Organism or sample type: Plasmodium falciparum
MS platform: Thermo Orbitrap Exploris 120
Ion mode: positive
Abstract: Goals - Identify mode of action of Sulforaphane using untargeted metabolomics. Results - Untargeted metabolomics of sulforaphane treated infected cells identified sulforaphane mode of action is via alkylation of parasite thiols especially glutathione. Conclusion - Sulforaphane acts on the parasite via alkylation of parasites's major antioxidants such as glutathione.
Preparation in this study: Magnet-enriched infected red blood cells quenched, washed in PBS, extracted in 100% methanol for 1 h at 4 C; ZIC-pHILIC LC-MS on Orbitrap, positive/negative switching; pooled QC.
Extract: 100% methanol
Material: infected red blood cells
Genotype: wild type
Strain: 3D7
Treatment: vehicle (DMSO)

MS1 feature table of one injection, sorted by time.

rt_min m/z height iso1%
4.79 790.673 2.6e5 -
4.81 166.089 5.0e5 -
4.82 391.284 2.5e5 -
4.84 81.045 2.5e6 -
4.84 624.236 4.5e5 -
4.84 704.559 2.4e5 -
4.86 716.559 3.9e5 51
4.86 760.500 3.4e5 -
4.86 215.175 2.6e5 -
4.87 732.589 3.5e5 -
4.89 748.620 6.3e5 -
4.89 794.606 3.4e5 -
4.89 300.278 3.0e5 -
4.89 734.526 2.5e5 -
4.90 417.198 4.5e5 -
4.90 131.118 3.2e5 -
4.90 620.598 3.1e5 -
4.90 722.561 2.9e5 -
4.92 90.091 1.5e6 -
4.92 123.055 3.4e5 -
4.92 175.087 3.3e5 -
4.93 130.086 6.4e5 -
4.93 259.202 5.5e5 -
4.93 87.177 5.0e5 -
4.93 766.574 2.5e5 -
4.95 760.657 4.4e5 -
4.95 215.139 3.6e5 -
4.95 788.692 2.7e5 -
4.96 732.590 3.0e5 -
4.98 133.133 2.4e5 -
5.02 665.590 2.4e5 -
5.04 879.815 2.8e5 -
5.04 760.669 2.6e5 -
5.08 185.128 6.5e5 -
5.08 760.526 5.3e5 -
5.08 761.634 5.1e5 -
5.08 888.801 3.7e5 -
5.10 314.220 2.7e5 -
5.10 760.487 2.6e5 -
5.13 705.590 1.0e6 -
5.16 759.224 3.7e5 -
5.18 760.549 1.2e6 -
5.19 877.805 2.2e6 -
5.19 118.123 5.5e5 -
5.22 792.553 3.2e5 -
5.22 920.770 3.1e5 -
5.22 625.237 2.7e5 -
5.22 928.827 2.7e5 -
5.24 875.789 1.8e6 -
5.24 850.786 1.4e6 -
5.24 878.809 8.6e5 -
5.24 846.755 6.3e5 -
5.24 823.758 3.4e5 -
5.25 903.820 1.2e6 -
5.25 873.773 1.1e6 -
5.25 926.816 7.6e5 -
5.25 761.635 4.7e5 -
5.25 894.755 3.4e5 49
5.30 820.738 2.4e5 -
5.31 898.786 2.4e6 61
5.31 848.770 1.4e6 57
5.31 897.773 7.1e5 -
5.31 814.555 5.1e5 -
5.31 905.835 3.6e5 -
5.31 863.790 3.4e5 -
5.33 922.786 8.3e5 -
5.33 837.546 5.5e5 -
5.33 86.067 4.8e5 -
5.33 952.830 3.4e5 -
5.33 889.805 2.6e5 -
5.34 900.801 2.2e6 -
5.34 90.091 1.5e6 -
5.34 924.802 1.5e6 70
5.34 838.561 7.7e5 -
5.34 871.757 4.7e5 -
5.34 760.500 2.3e5 -
5.36 822.755 4.6e5 -
5.36 862.787 4.1e5 -
5.36 921.775 2.5e5 -
5.37 872.771 1.9e6 -
5.37 896.770 1.2e6 -
5.37 904.831 6.7e5 -
5.37 847.759 3.4e5 -
5.37 890.817 3.0e5 -
5.37 860.770 3.0e5 -
5.37 498.341 2.6e5 -
5.39 836.771 2.3e5 -
5.40 851.790 8.5e5 34
5.40 923.790 5.7e5 -
5.42 927.820 5.2e5 -
5.45 613.182 2.9e5 -
5.47 902.817 2.0e6 -
5.47 761.542 5.1e5 -
5.47 761.531 2.7e5 -
5.48 901.804 1.6e6 -
5.48 813.547 1.5e6 -
5.48 810.529 8.7e5 -
5.48 950.817 5.2e5 -
5.48 880.592 2.8e5 -
5.50 786.529 8.9e5 -
5.50 870.754 7.2e5 -
5.54 87.177 3.6e5 -
5.54 792.569 2.7e5 -
5.57 784.513 4.5e5 -
5.57 951.821 3.6e5 -
5.59 839.563 4.2e5 -
5.59 948.801 2.8e5 -
5.59 886.786 2.7e5 -
5.59 854.574 2.6e5 -
5.60 811.531 4.3e5 -
5.62 276.196 1.4e6 -
5.62 791.563 1.2e6 -
5.62 414.260 3.8e5 -
5.63 81.619 1.0e6 -
5.63 146.980 1.0e6 -
5.63 365.207 5.9e5 -
5.63 131.162 4.8e5 -
5.63 815.563 2.5e5 -
5.63 605.550 2.5e5 -
5.65 233.915 8.3e5 -
5.66 789.548 1.4e6 -
5.66 787.531 5.1e5 -
5.68 87.177 3.6e5 -
5.69 400.244 1.2e6 28
5.69 836.543 9.7e5 -
5.69 207.124 8.7e5 -
5.71 84.398 4.3e5 -
5.71 228.196 3.5e5 -
5.72 314.220 2.9e5 -
5.74 762.530 1.1e6 49
5.74 383.218 9.8e5 25
5.74 88.076 9.2e5 -
5.74 74.096 7.1e5 -
5.74 257.150 6.1e5 -
5.75 790.560 2.5e6 -
5.75 340.260 1.2e6 -
5.75 235.913 6.9e5 -
5.75 100.112 5.6e5 -
5.75 241.155 3.8e5 -
5.75 277.199 3.3e5 -
5.77 171.149 7.3e5 -
5.78 686.202 5.8e5 -
5.81 760.621 7.1e5 -
5.83 144.982 2.1e6 -
5.83 706.594 9.3e5 -
5.83 313.176 3.8e5 -
5.86 537.166 5.6e5 -
5.86 208.170 2.8e5 -
5.88 243.207 3.6e5 -
5.91 78.176 2.7e6 -
5.92 840.704 5.7e5 -
5.92 114.066 2.7e5 -
5.94 74.060 1.1e6 -
5.95 90.410 2.4e6 -
5.95 786.655 2.3e6 -
5.95 814.634 6.5e5 -
5.95 369.384 2.8e5 -
5.95 482.405 2.4e5 -
5.97 734.626 1.3e6 -
5.97 839.700 1.1e6 -
5.97 827.699 1.1e6 -
5.97 809.654 4.6e5 -
5.97 703.609 3.9e5 -
5.98 706.589 1.1e6 -
5.98 758.625 4.6e5 -
5.98 628.437 3.9e5 -
5.98 813.735 3.7e5 -
5.98 403.271 2.4e5 -
6.00 818.709 5.7e5 -
6.00 187.126 2.9e5 -
6.00 526.431 2.4e5 -
6.01 733.624 2.4e6 -
6.01 799.669 2.0e6 -
6.01 841.716 1.6e6 -
6.01 90.186 3.7e5 -
6.03 702.563 2.1e6 -
6.03 90.522 1.3e6 -
6.03 627.433 1.0e6 -
6.03 831.696 3.9e5 -
6.03 300.202 3.4e5 -
6.03 81.290 3.4e5 -
6.03 386.265 2.4e5 -
6.03 229.191 2.4e5 -
6.04 612.182 7.7e5 -
6.04 828.703 5.1e5 -
6.04 761.543 4.6e5 -
6.04 87.519 4.6e5 -
6.04 216.232 4.5e5 -
6.04 707.598 3.9e5 -
6.04 735.628 3.4e5 -
6.04 172.133 3.3e5 -
6.04 564.360 3.0e5 -
6.04 760.221 2.9e5 -
6.06 800.673 1.1e6 -
6.06 393.311 6.2e5 -
6.06 432.280 3.8e5 -
6.06 90.746 3.5e5 -
6.06 829.680 3.1e5 -
6.06 75.061 2.5e5 -
6.07 90.410 2.5e6 -
